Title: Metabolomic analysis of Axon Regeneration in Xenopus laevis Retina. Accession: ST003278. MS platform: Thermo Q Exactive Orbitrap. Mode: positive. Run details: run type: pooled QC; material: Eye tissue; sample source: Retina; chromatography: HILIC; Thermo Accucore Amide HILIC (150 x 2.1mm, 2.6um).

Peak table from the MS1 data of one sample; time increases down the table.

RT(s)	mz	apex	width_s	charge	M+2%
178	208.169	3.0e5	3	-	-
178	188.164	2.9e5	6	-	-
178	296.243	2.9e5	6	-	-
178	244.227	2.6e5	6	-	-
178	159.113	2.6e5	3	-	-
178	374.262	2.4e5	6	-	-
178	430.388	2.4e5	4	-	-
178	202.180	2.3e5	3	-	-
178	196.144	2.0e5	3	-	-
178	274.274	2.0e5	6	-	-
178	183.101	1.9e5	3	-	-
178	156.138	1.7e5	6	-	-
178	336.274	1.5e5	3	-	-
178	123.055	1.4e5	5	-	-
178	696.436	1.2e5	8	-	-
178	462.348	1.1e5	6	-	-
178	129.102	1.1e5	5	-	-
180	106.086	1.8e5	7	-	-
180	100.040	1.1e5	7	-	-
182	84.058	1.4e5	13	-	-
186	228.232	1.2e6	6	-	-
186	299.305	1.2e6	4	-	-
186	305.302	1.1e6	9	-	-
186	125.107	1.1e6	12	-	-
186	280.096	9.4e5	4	-	-
186	195.122	8.7e5	4	-	-
186	316.211	8.4e5	4	-	-
186	124.087	7.7e5	4	-	-
186	313.320	7.6e5	9	-	-
186	268.211	6.9e5	8	-	-
186	69.045	6.9e5	4	-	-
186	792.551	6.5e5	12	-	-
186	346.309	6.5e5	10	-	-
186	300.201	6.5e5	6	-	-
186	837.523	6.4e5	12	-	-
186	839.539	6.2e5	10	-	-
186	258.278	6.1e5	5	-	-
186	764.520	5.9e5	10	-	-
186	136.050	5.5e5	106	-	-
186	212.149	5.4e5	4	-	-
186	286.309	5.4e5	5	-	-
186	599.388	5.0e5	9	-	-
186	87.712	4.5e5	6	-	-
186	208.117	4.5e5	9	-	-
186	133.076	4.4e5	5	-	-
186	789.439	4.1e5	15	-	-
186	789.411	4.1e5	16	-	-
186	115.123	4.0e5	10	-	-
186	308.242	3.8e5	7	-	-
186	138.122	3.7e5	8	-	-
186	144.982	3.6e5	6	-	-
186	97.617	3.5e5	7	-	-
186	432.279	3.4e5	15	-	-
186	240.180	3.4e5	7	-	-
186	142.142	3.3e5	14	-	-
186	97.729	2.3e5	7	-	-
186	122.081	2.0e5	32	-	-
186	432.237	1.7e5	12	-	-
187	87.710	3.5e5	7	-	-
187	106.086	3.4e5	7	-	-
187	87.715	2.9e5	14	-	-
187	91.862	2.7e5	5	-	-
187	87.716	2.4e5	6	-	-
187	87.713	2.2e5	15	-	-
187	87.714	2.2e5	10	-	-
187	87.711	2.0e5	10	-	-
188	84.058	9.2e5	14	-	-
189	763.592	2.4e5	19	-	-
189	98.043	1.9e5	15	-	-
190	708.487	2.5e5	13	-	-
190	789.426	2.3e5	10	-	-
191	854.567	1.2e6	7	1	-
191	360.361	1.1e6	6	-	-
191	906.597	9.6e5	6	1	-
191	324.150	9.3e5	6	1	-
191	271.273	8.0e5	8	-	-
191	856.583	6.3e5	6	1	-
191	908.613	6.1e5	15	1	-
191	233.201	6.0e5	3	-	-
191	285.289	6.0e5	12	-	-
191	314.304	5.9e5	8	-	-
191	228.268	5.8e5	10	-	-
191	344.227	5.3e5	4	-	-
191	790.536	5.1e5	10	1	-
191	320.288	4.9e5	8	-	-
191	828.551	4.2e5	8	1	-
191	155.154	4.1e5	12	-	-
191	576.409	4.0e5	10	-	-
191	97.617	3.8e5	5	-	-
191	251.185	3.8e5	4	-	-
191	195.149	3.8e5	22	-	-
191	793.555	3.7e5	10	-	-
191	346.221	3.6e5	5	-	-
191	488.357	3.4e5	4	-	-
191	785.586	3.4e5	18	-	-
191	520.332	3.3e5	3	-	-
191	826.535	3.1e5	6	-	-
191	243.149	3.1e5	7	-	-
191	186.148	2.8e5	13	-	-
191	89.617	2.7e5	12	-	-
